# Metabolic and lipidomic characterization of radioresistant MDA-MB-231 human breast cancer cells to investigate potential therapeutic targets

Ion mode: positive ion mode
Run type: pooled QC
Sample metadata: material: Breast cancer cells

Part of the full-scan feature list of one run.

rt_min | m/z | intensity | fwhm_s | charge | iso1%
0.35 | 678.3 | 2.8e4 | 1 | - | -
0.35 | 810.2 | 2.2e4 | 5 | - | -
0.35 | 792.8 | 2.0e4 | 1 | - | -
0.35 | 749.2 | 2.0e4 | 1 | - | -
0.35 | 1039.7 | 1.8e4 | 3 | 1 | 81
0.36 | 609.8 | 2.8e4 | 22 | - | -
0.36 | 796.5 | 2.3e4 | 8 | - | -
0.36 | 730.6 | 2.2e4 | 4 | - | -
0.36 | 625.5 | 2.0e4 | 2 | - | -
0.36 | 590.6 | 1.9e4 | 8 | - | -
0.36 | 758.2 | 3.7e4 | 4 | - | -
0.36 | 734.1 | 2.3e4 | 1 | - | -
0.36 | 598.0 | 2.1e4 | 3 | - | -
0.36 | 807.1 | 2.1e4 | 3 | - | -
0.36 | 598.5 | 2.0e4 | 10 | - | -
0.36 | 616.8 | 2.0e4 | 5 | - | -
0.36 | 639.7 | 1.9e4 | 5 | - | -
0.36 | 618.1 | 1.9e4 | 1 | - | -
0.36 | 790.4 | 3.2e4 | 13 | - | -
0.36 | 624.5 | 2.2e4 | 1 | - | -
0.36 | 772.8 | 2.1e4 | 17 | - | -
0.36 | 640.7 | 1.9e4 | 15 | - | -
0.36 | 1043.7 | 1.8e4 | 3 | - | -
0.36 | 1044.0 | 1.8e4 | 1 | - | -
0.36 | 1039.5 | 2.1e4 | 3 | - | -
0.36 | 585.1 | 2.0e4 | 9 | - | -
0.36 | 630.7 | 1.9e4 | 1 | - | -
0.36 | 600.2 | 1.9e4 | 6 | - | -
0.36 | 746.5 | 3.8e4 | 6 | - | -
0.36 | 785.9 | 3.8e4 | 1 | - | -
0.36 | 733.5 | 3.5e4 | 4 | - | -
0.36 | 832.7 | 2.5e4 | 1 | 1 | 70
0.36 | 1039.3 | 2.1e4 | 3 | - | -
0.37 | 617.0 | 2.3e4 | 2 | - | -
0.37 | 777.1 | 2.0e4 | 7 | 1 | 53
0.37 | 1054.2 | 1.9e4 | 1 | - | -
0.37 | 783.7 | 2.9e4 | 6 | - | -
0.37 | 894.8 | 2.6e4 | 4 | - | -
0.37 | 775.2 | 2.6e4 | 3 | - | -
0.37 | 623.1 | 2.0e4 | 3 | - | -
0.37 | 532.1 | 3.6e4 | 9 | - | -
0.37 | 592.8 | 3.3e4 | 10 | - | -
0.37 | 895.5 | 3.0e4 | 6 | - | -
0.37 | 721.4 | 2.5e4 | 3 | - | -
0.37 | 1168.4 | 2.5e4 | 3 | 1 | 68
0.37 | 812.2 | 2.2e4 | 9 | - | -
0.37 | 784.0 | 2.2e4 | 4 | - | -
0.37 | 896.6 | 3.0e4 | 3 | 1 | 61
0.37 | 776.3 | 2.7e4 | 4 | - | -
0.37 | 1037.1 | 2.6e4 | 6 | - | -
0.37 | 985.6 | 2.1e4 | 3 | - | -
0.37 | 625.2 | 2.0e4 | 5 | - | -
0.37 | 632.9 | 1.9e4 | 4 | - | -
0.37 | 703.8 | 1.8e4 | 1 | - | -
0.37 | 836.2 | 1.8e4 | 10 | - | -
0.37 | 792.3 | 1.8e4 | 3 | 1 | 64
0.37 | 832.9 | 2.9e4 | 21 | - | -
0.37 | 773.1 | 2.0e4 | 8 | - | -
0.38 | 816.5 | 2.6e4 | 1 | - | -
0.38 | 508.7 | 3.0e4 | 8 | - | -
0.38 | 576.6 | 2.9e4 | 14 | - | -
0.38 | 706.4 | 2.7e4 | 8 | - | -
0.38 | 794.6 | 2.4e4 | 10 | - | -
0.38 | 782.4 | 2.4e4 | 1 | - | -
0.38 | 876.5 | 2.1e4 | 1 | - | -
0.38 | 578.3 | 3.4e4 | 18 | - | -
0.38 | 808.5 | 3.1e4 | 10 | 1 | 69
0.38 | 896.2 | 2.4e4 | 5 | 1 | 76
0.38 | 684.4 | 2.3e4 | 3 | - | -
0.38 | 612.9 | 2.2e4 | 2 | - | -
0.38 | 606.5 | 2.0e4 | 4 | - | -
0.38 | 1034.5 | 1.8e4 | 4 | - | -
0.38 | 1169.3 | 2.2e4 | 11 | - | -
0.38 | 825.2 | 2.2e4 | 4 | - | -
0.38 | 719.4 | 2.1e4 | 8 | - | -
0.38 | 670.4 | 1.9e4 | 6 | - | -
0.38 | 792.6 | 2.8e4 | 5 | - | -
0.38 | 721.3 | 2.5e4 | 8 | - | -
0.38 | 810.9 | 2.5e4 | 2 | - | -
0.38 | 783.7 | 2.5e4 | 1 | - | -
0.38 | 987.3 | 2.1e4 | 1 | - | -
0.39 | 810.6 | 3.0e4 | 5 | - | -
0.39 | 806.0 | 2.7e4 | 1 | - | -
0.39 | 798.5 | 2.5e4 | 6 | - | -
0.39 | 593.7 | 2.4e4 | 3 | - | -
0.39 | 785.0 | 3.5e4 | 8 | - | -
0.39 | 562.8 | 3.2e4 | 3 | - | -
0.39 | 815.7 | 2.1e4 | 3 | - | -
0.39 | 671.3 | 2.0e4 | 8 | 1 | 69
0.39 | 1156.6 | 2.0e4 | 1 | - | -
0.39 | 819.9 | 3.6e4 | 1 | - | -
0.39 | 823.0 | 2.7e4 | 19 | - | -
0.39 | 706.6 | 2.4e4 | 5 | - | -
0.39 | 612.2 | 2.3e4 | 5 | - | -
0.39 | 747.4 | 2.3e4 | 3 | - | -
0.39 | 1071.2 | 2.0e4 | 2 | 1 | 98
0.39 | 817.1 | 2.9e4 | 1 | - | -
0.39 | 598.8 | 2.8e4 | 4 | - | -
0.39 | 833.1 | 2.4e4 | 4 | - | -
0.39 | 580.3 | 2.3e4 | 5 | - | -
0.39 | 704.4 | 2.3e4 | 5 | - | -
0.39 | 685.0 | 2.2e4 | 8 | - | -
0.39 | 484.9 | 1.9e4 | 6 | - | -
0.40 | 759.9 | 3.5e4 | 1 | - | -
0.40 | 609.9 | 3.5e4 | 12 | - | -
0.40 | 613.1 | 2.7e4 | 9 | - | -
0.40 | 815.1 | 2.7e4 | 6 | - | -
0.40 | 774.4 | 2.7e4 | 7 | - | -
0.40 | 679.8 | 2.6e4 | 8 | - | -
0.40 | 1033.6 | 2.0e4 | 2 | - | -
0.40 | 594.6 | 3.6e4 | 3 | - | -
0.40 | 746.6 | 3.3e4 | 4 | - | -
0.40 | 816.9 | 3.1e4 | 3 | - | -
0.40 | 641.2 | 2.5e4 | 21 | - | -
0.40 | 1036.7 | 2.3e4 | 14 | - | -
0.40 | 734.5 | 3.7e4 | 7 | - | -
0.40 | 759.2 | 3.0e4 | 10 | - | -
0.40 | 768.4 | 2.9e4 | 3 | - | -
0.40 | 834.2 | 2.5e4 | 3 | - | -
0.40 | 615.1 | 2.3e4 | 8 | - | -
0.40 | 776.0 | 2.1e4 | 1 | - | -
0.40 | 778.3 | 1.9e4 | 5 | - | -
0.40 | 686.1 | 1.9e4 | 8 | - | -
0.40 | 903.9 | 1.8e4 | 1 | - | -
0.40 | 785.3 | 3.5e4 | 3 | - | -
0.40 | 799.7 | 3.0e4 | 9 | - | -
0.40 | 718.4 | 2.2e4 | 5 | - | -
0.40 | 480.6 | 2.2e4 | 2 | - | -
0.40 | 804.6 | 3.6e4 | 2 | - | -
0.40 | 824.5 | 2.5e4 | 1 | 1 | 70
0.40 | 504.5 | 2.4e4 | 3 | - | -
0.40 | 1037.7 | 2.2e4 | 4 | - | -
0.40 | 607.3 | 2.0e4 | 5 | - | -
0.41 | 746.5 | 3.5e4 | 7 | - | -
0.41 | 795.8 | 2.4e4 | 10 | - | -
0.41 | 640.9 | 1.9e4 | 5 | - | -
0.41 | 794.6 | 1.9e4 | 1 | - | -
0.41 | 629.0 | 1.9e4 | 1 | - | -
0.41 | 686.0 | 1.8e4 | 7 | - | -
0.41 | 608.7 | 3.6e4 | 4 | - | -
0.41 | 1010.2 | 3.5e4 | 3 | - | -
0.41 | 780.6 | 3.0e4 | 1 | 1 | 58
0.41 | 832.3 | 2.3e4 | 8 | - | -
0.41 | 812.6 | 2.2e4 | 9 | 1 | 80
0.41 | 836.3 | 2.1e4 | 2 | - | -
0.41 | 730.5 | 1.9e4 | 3 | - | -
0.41 | 641.9 | 1.9e4 | 3 | - | -
0.41 | 818.1 | 3.7e4 | 9 | - | -
0.41 | 578.0 | 3.0e4 | 3 | - | -
0.41 | 721.6 | 2.7e4 | 1 | - | -
0.41 | 718.5 | 2.6e4 | 3 | 1 | 66
0.41 | 1015.3 | 2.4e4 | 5 | - | -
0.41 | 1039.1 | 2.1e4 | 3 | - | -
0.41 | 609.7 | 3.1e4 | 8 | - | -
0.41 | 703.5 | 2.9e4 | 5 | - | -
0.41 | 576.3 | 2.7e4 | 2 | - | -
0.41 | 791.8 | 2.5e4 | 2 | - | -
0.41 | 748.4 | 2.3e4 | 5 | - | -
0.41 | 734.1 | 2.1e4 | 1 | - | -
0.41 | 944.1 | 1.9e4 | 6 | - | -
0.41 | 595.2 | 3.0e4 | 1 | - | -
0.41 | 1035.6 | 2.7e4 | 4 | - | -
0.41 | 790.8 | 2.3e4 | 3 | - | -
0.41 | 1036.3 | 2.3e4 | 1 | - | -
0.41 | 783.9 | 2.1e4 | 3 | - | -
0.41 | 744.3 | 2.1e4 | 3 | - | -
0.41 | 1026.8 | 2.0e4 | 3 | - | -
0.41 | 707.6 | 2.0e4 | 6 | - | -
0.41 | 613.0 | 1.8e4 | 2 | - | -
0.41 | 704.8 | 1.8e4 | 1 | - | -
0.41 | 735.6 | 1.8e4 | 1 | - | -
0.42 | 564.7 | 2.2e4 | 2 | - | -
0.42 | 826.3 | 2.0e4 | 9 | - | -
0.42 | 832.3 | 1.8e4 | 1 | - | -
0.42 | 609.1 | 3.6e4 | 5 | - | -
0.42 | 1169.2 | 2.4e4 | 4 | - | -
0.42 | 626.3 | 2.4e4 | 8 | - | -
0.42 | 591.4 | 2.0e4 | 3 | - | -
0.42 | 585.1 | 1.9e4 | 9 | - | -
0.42 | 704.4 | 2.3e4 | 11 | - | -
0.42 | 537.2 | 2.0e4 | 2 | - | -
0.42 | 777.4 | 1.8e4 | 3 | - | -
0.42 | 1014.3 | 3.5e4 | 6 | - | -
0.42 | 777.0 | 2.3e4 | 15 | - | -
0.42 | 627.3 | 2.0e4 | 1 | - | -
0.42 | 795.4 | 2.0e4 | 5 | - | -
0.42 | 894.8 | 1.9e4 | 1 | - | -
0.42 | 773.7 | 1.8e4 | 4 | - | -
0.42 | 684.1 | 2.4e4 | 7 | - | -
0.42 | 986.5 | 2.2e4 | 9 | - | -
0.42 | 799.4 | 2.1e4 | 4 | - | -
0.42 | 1014.8 | 2.1e4 | 3 | - | -
0.42 | 782.2 | 2.1e4 | 3 | - | -
0.42 | 630.9 | 2.0e4 | 11 | - | -
0.42 | 591.1 | 1.9e4 | 4 | - | -
0.42 | 580.5 | 1.9e4 | 1 | - | -
0.43 | 1014.4 | 2.8e4 | 8 | - | -
0.43 | 824.8 | 2.5e4 | 6 | - | -
0.43 | 896.9 | 2.5e4 | 16 | - | -
0.43 | 617.1 | 2.0e4 | 2 | - | -
